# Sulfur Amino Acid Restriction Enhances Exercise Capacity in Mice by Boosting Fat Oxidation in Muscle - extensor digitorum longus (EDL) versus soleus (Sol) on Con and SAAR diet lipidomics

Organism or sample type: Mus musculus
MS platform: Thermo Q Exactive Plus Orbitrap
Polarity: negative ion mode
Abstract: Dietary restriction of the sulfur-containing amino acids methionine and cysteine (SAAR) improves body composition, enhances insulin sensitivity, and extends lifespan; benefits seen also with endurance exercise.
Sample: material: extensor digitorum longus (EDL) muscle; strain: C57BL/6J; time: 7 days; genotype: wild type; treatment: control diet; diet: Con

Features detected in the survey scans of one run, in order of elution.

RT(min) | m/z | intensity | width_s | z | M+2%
12.36 | 215.093 | 1.8e5 | 45 | - | -
12.36 | 387.309 | 1.7e5 | 11 | - | -
12.36 | 418.302 | 1.7e5 | 17 | - | -
12.36 | 809.517 | 1.6e5 | 14 | - | -
12.36 | 708.250 | 1.5e5 | 7 | - | -
12.36 | 436.206 | 1.4e5 | 61 | - | -
12.38 | 773.534 | 1.1e6 | 11 | 1 | 24
12.38 | 543.455 | 1.1e6 | 8 | 1 | 23
12.38 | 479.447 | 2.7e5 | 18 | 1 | -
12.38 | 639.262 | 2.7e5 | 10 | 1 | 54
12.38 | 666.281 | 1.8e5 | 8 | - | -
12.38 | 842.534 | 1.8e5 | 10 | 1 | -
12.38 | 868.533 | 1.5e5 | 17 | 1 | -
12.38 | 271.119 | 1.4e5 | 21 | - | -
12.41 | 570.474 | 9.5e5 | 10 | 1 | -
12.41 | 733.503 | 1.8e5 | 11 | 1 | -
12.41 | 589.481 | 1.5e5 | 8 | - | -
12.43 | 832.513 | 9.1e5 | 21 | 1 | -
12.43 | 484.306 | 8.2e5 | 8 | 1 | -
12.43 | 577.520 | 8.1e5 | 17 | 1 | -
12.43 | 810.529 | 5.9e5 | 13 | 1 | -
12.43 | 269.249 | 3.4e5 | 82 | - | -
12.43 | 909.549 | 2.0e5 | 11 | 1 | -
12.43 | 780.518 | 1.4e5 | 25 | - | -
12.45 | 446.364 | 1.4e6 | 10 | 1 | -
12.45 | 882.529 | 1.1e6 | 17 | - | -
12.45 | 896.567 | 6.7e5 | 10 | 1 | 18
12.45 | 383.317 | 6.2e5 | 11 | 1 | -
12.45 | 422.320 | 3.7e5 | 8 | 1 | 41
12.45 | 523.509 | 2.6e5 | 11 | 1 | -
12.45 | 670.614 | 2.1e5 | 10 | - | -
12.45 | 464.294 | 2.0e5 | 8 | - | -
12.45 | 871.534 | 1.6e5 | 10 | 1 | -
12.45 | 604.174 | 1.4e5 | 8 | - | -
12.48 | 771.518 | 9.4e5 | 14 | 1 | -
12.48 | 795.518 | 6.2e5 | 10 | 1 | 26
12.48 | 551.469 | 1.5e5 | 25 | - | -
12.50 | 816.519 | 9.2e5 | 10 | 1 | 21
12.50 | 930.586 | 5.8e5 | 11 | 1 | -
12.50 | 605.377 | 4.0e5 | 8 | 1 | -
12.50 | 521.374 | 1.7e5 | 7 | - | -
12.50 | 517.389 | 1.4e5 | 13 | - | -
12.50 | 916.571 | 1.4e5 | 7 | - | -
12.52 | 830.534 | 9.3e5 | 11 | 1 | -
12.52 | 655.422 | 5.3e5 | 10 | 1 | -
12.52 | 417.301 | 5.2e5 | 10 | - | -
12.52 | 997.581 | 4.2e5 | 8 | 1 | 33
12.52 | 709.432 | 2.8e5 | 10 | 1 | -
12.52 | 807.538 | 2.7e5 | 15 | - | -
12.52 | 799.531 | 1.8e5 | 13 | - | -
12.55 | 940.547 | 5.1e5 | 14 | 1 | 64
12.55 | 537.380 | 2.8e5 | 14 | 1 | -
12.55 | 430.332 | 2.0e5 | 8 | - | -
12.55 | 961.605 | 1.8e5 | 10 | 1 | -
12.55 | 337.236 | 1.6e5 | 52 | - | -
12.57 | 835.534 | 1.1e6 | 17 | - | -
12.57 | 844.532 | 6.6e5 | 13 | 1 | -
12.57 | 738.485 | 4.0e5 | 14 | 1 | 37
12.57 | 575.235 | 3.7e5 | 8 | 1 | -
12.57 | 932.595 | 1.5e5 | 15 | - | -
12.57 | 634.445 | 1.5e5 | 10 | - | -
12.59 | 365.342 | 9.1e5 | 11 | 1 | -
12.59 | 551.504 | 5.1e5 | 10 | 1 | -
12.59 | 721.647 | 4.2e5 | 11 | 1 | -
12.59 | 724.621 | 3.3e5 | 14 | 1 | -
12.59 | 697.603 | 2.8e5 | 13 | - | -
12.59 | 800.521 | 2.6e5 | 7 | 1 | -
12.59 | 780.593 | 1.9e5 | 18 | - | -
12.59 | 549.379 | 1.7e5 | 10 | - | -
12.59 | 364.322 | 1.6e5 | 6 | - | -
12.59 | 355.322 | 1.4e5 | 20 | - | -
12.62 | 411.348 | 7.7e5 | 11 | 1 | -
12.62 | 635.562 | 3.7e5 | 22 | 1 | -
12.62 | 414.301 | 1.9e5 | 10 | - | -
12.62 | 397.312 | 1.8e5 | 11 | - | -
12.62 | 684.461 | 1.7e5 | 10 | - | -
12.62 | 459.188 | 1.6e5 | 10 | - | -
12.64 | 434.309 | 1.2e6 | 10 | 1 | -
12.64 | 975.620 | 9.7e5 | 10 | 1 | 21
12.64 | 379.283 | 6.2e5 | 10 | 1 | -
12.64 | 375.290 | 3.0e5 | 8 | - | -
12.64 | 794.498 | 2.3e5 | 11 | - | -
12.64 | 688.493 | 1.9e5 | 10 | 1 | -
12.64 | 335.296 | 1.7e5 | 11 | - | -
12.64 | 591.536 | 1.5e5 | 47 | - | -
12.64 | 353.285 | 1.5e5 | 27 | - | -
12.66 | 734.310 | 1.3e6 | 10 | 1 | -
12.66 | 521.494 | 1.2e6 | 11 | 1 | 6
12.66 | 978.594 | 7.0e5 | 10 | 1 | 23
12.66 | 750.305 | 5.3e5 | 10 | 1 | -
12.66 | 537.416 | 3.0e5 | 11 | 1 | -
12.66 | 747.610 | 2.9e5 | 31 | - | -
12.66 | 658.278 | 2.0e5 | 8 | - | -
12.66 | 737.286 | 1.7e5 | 8 | - | -
12.66 | 710.266 | 1.6e5 | 8 | - | -
12.66 | 675.268 | 1.5e5 | 7 | - | -
12.66 | 584.490 | 1.4e5 | 8 | - | -
12.69 | 397.332 | 1.3e6 | 22 | 1 | -
12.69 | 717.571 | 9.6e5 | 14 | - | -
12.69 | 607.567 | 4.6e5 | 14 | 1 | -
